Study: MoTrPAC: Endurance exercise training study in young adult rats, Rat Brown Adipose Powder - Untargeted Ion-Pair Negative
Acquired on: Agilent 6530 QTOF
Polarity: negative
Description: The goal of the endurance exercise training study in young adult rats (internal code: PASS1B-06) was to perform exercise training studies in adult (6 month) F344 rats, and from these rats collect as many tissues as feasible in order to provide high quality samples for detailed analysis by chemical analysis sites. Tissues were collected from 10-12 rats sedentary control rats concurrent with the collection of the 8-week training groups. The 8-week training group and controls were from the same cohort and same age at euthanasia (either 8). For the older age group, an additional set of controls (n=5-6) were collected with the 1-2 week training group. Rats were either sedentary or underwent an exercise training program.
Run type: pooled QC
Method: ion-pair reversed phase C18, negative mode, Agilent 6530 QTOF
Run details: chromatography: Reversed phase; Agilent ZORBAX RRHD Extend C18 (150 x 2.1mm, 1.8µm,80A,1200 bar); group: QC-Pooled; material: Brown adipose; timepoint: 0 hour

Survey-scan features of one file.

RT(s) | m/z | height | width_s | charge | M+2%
668 | 1000.110 | 2.4e3 | 8 | 1 | -
669 | 784.073 | 3.8e3 | 9 | 1 | 29
670 | 683.129 | 8.8e3 | 6 | 1 | 23
670 | 1099.124 | 4.5e3 | 7 | 1 | 29
671 | 194.989 | 9.4e3 | 7 | - | -
671 | 994.098 | 4.7e3 | 7 | 1 | 26
671 | 459.193 | 3.6e3 | 7 | - | -
673 | 100.934 | 6.4e3 | 11 | - | -
673 | 241.010 | 3.4e3 | 8 | - | -
673 | 379.296 | 2.3e3 | 7 | - | -
675 | 132.924 | 1.1e4 | 27 | - | -
675 | 800.143 | 6.9e3 | 7 | - | -
675 | 1146.069 | 6.2e3 | 14 | 1 | -
675 | 63.993 | 6.2e3 | 10 | - | -
675 | 131.944 | 4.9e3 | 10 | - | -
675 | 395.149 | 4.3e3 | 10 | 1 | -
675 | 62.988 | 4.0e3 | 7 | - | -
675 | 161.913 | 3.1e3 | 11 | - | -
675 | 112.985 | 2.5e3 | 9 | - | -
675 | 125.983 | 2.5e3 | 11 | - | -
675 | 128.950 | 2.2e3 | 8 | - | -
676 | 115.921 | 6.1e3 | 11 | - | -
676 | 967.083 | 4.2e3 | 11 | 1 | -
676 | 616.111 | 3.8e3 | 5 | 1 | -
676 | 116.928 | 3.6e3 | 12 | - | -
676 | 126.988 | 2.6e3 | 11 | - | -
676 | 99.926 | 2.2e3 | 13 | - | -
677 | 226.995 | 4.7e3 | 9 | - | -
678 | 1097.633 | 1.0e4 | 6 | 2 | -
678 | 561.541 | 5.9e3 | 9 | 2 | -
678 | 1108.624 | 3.1e3 | 8 | 1 | -
679 | 1109.125 | 6.7e3 | 7 | 1 | 32
679 | 546.576 | 3.8e3 | 7 | 2 | -
679 | 207.012 | 2.6e3 | 4 | - | -
680 | 1129.094 | 2.7e3 | 9 | 1 | -
681 | 59.014 | 1.0e4 | 10 | - | -
681 | 1104.151 | 8.5e3 | 7 | 2 | -
681 | 1131.107 | 3.2e3 | 9 | 1 | 35
681 | 618.205 | 2.3e3 | 6 | - | -
681 | 507.997 | 2.2e3 | 8 | - | -
